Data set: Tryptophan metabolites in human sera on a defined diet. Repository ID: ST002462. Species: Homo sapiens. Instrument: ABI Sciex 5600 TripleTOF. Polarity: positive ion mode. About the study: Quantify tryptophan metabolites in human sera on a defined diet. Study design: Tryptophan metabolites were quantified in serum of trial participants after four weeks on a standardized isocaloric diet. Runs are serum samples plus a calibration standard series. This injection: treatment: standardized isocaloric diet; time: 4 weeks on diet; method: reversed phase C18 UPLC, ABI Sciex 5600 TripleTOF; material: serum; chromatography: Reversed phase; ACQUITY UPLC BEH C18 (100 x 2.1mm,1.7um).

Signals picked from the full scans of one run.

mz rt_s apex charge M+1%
59.052 501 5.6e1 - -
113.070 501 4.7e1 - -
381.317 501 4.5e1 - -
278.202 504 6.3e2 - -
293.167 504 3.8e2 - -
126.971 504 3.7e2 - -
221.138 504 3.2e2 - -
191.123 504 2.7e2 - -
174.094 504 2.5e2 - -
182.980 504 2.0e2 - -
270.308 504 2.0e2 - -
383.332 504 1.9e2 - -
175.992 504 1.7e2 - -
218.952 504 1.6e2 - -
140.106 504 1.5e2 - -
163.090 504 1.4e2 - -
243.147 504 1.3e2 - -
273.138 504 1.2e2 - -
294.273 504 1.1e2 - -
108.970 504 1.1e2 - -
153.069 504 9.9e1 - -
128.980 504 9.0e1 - -
351.343 504 7.5e1 - -
203.126 504 5.7e1 - -
96.052 504 4.9e1 - -
249.134 506 4.0e2 - -
69.049 506 1.9e2 - -
263.154 506 9.7e1 - -
352.283 506 9.5e1 - -
265.169 506 7.1e1 - -
154.102 506 6.7e1 - -
132.975 506 5.5e1 - -
152.121 508 5.4e2 - -
255.147 508 4.8e2 - -
220.136 508 3.2e2 - -
187.079 508 3.1e2 - -
181.101 508 3.0e2 - -
124.098 508 3.0e2 - -
209.103 508 2.8e2 - -
234.116 508 2.7e2 - -
111.052 508 2.6e2 - -
123.127 508 2.5e2 - -
144.079 508 2.5e2 - -
158.132 508 2.3e2 - -
110.968 508 2.0e2 - -
125.997 508 1.8e2 - -
183.121 508 1.6e2 - -
143.120 508 1.4e2 - -
178.139 508 1.4e2 - -
97.961 508 1.4e2 - -
170.134 508 1.4e2 - -
303.917 508 1.2e2 - -
104.078 508 7.1e1 - -
251.152 511 5.7e2 - -
211.116 511 1.9e2 - -
199.152 511 1.1e2 - -
259.971 518 6.6e2 - -
247.063 518 3.6e2 - -
301.003 518 2.8e2 - -
293.076 518 2.5e2 - -
109.073 518 2.0e2 - -
235.005 518 1.7e2 - -
423.213 518 1.5e2 - -
300.175 518 1.0e2 - -
197.170 518 6.7e1 - -
107.094 520 4.9e2 - -
135.092 520 4.4e2 - -
193.141 520 3.6e2 - -
83.091 520 2.8e2 - -
355.297 520 1.4e2 - -
302.171 520 9.3e1 - -
195.157 522 3.4e2 - -
210.170 524 4.9e2 - -
200.183 524 4.8e2 - -
255.145 524 2.9e2 - -
215.149 524 2.7e2 - -
225.131 524 2.6e2 - -
209.139 524 2.3e2 - -
155.120 524 2.1e2 - -
375.277 524 2.1e2 - -
228.184 524 1.1e2 - -
93.077 524 1.0e2 - -
281.164 524 7.8e1 - -
253.166 524 7.7e1 - -
128.079 524 7.1e1 - -
101.068 524 7.0e1 - -
312.284 524 6.5e1 - -
376.162 529 5.1e2 - -
295.183 529 4.2e2 - -
139.019 529 2.9e2 - -
366.270 529 1.7e2 - -
91.061 529 1.6e2 - -
286.085 529 1.3e2 - -
79.060 529 1.3e2 - -
353.290 529 1.1e2 - -
221.175 529 1.0e2 - -
223.154 529 6.5e1 - -
311.270 531 1.3e2 - -
464.245 534 4.5e2 - -
315.212 534 1.9e2 - -
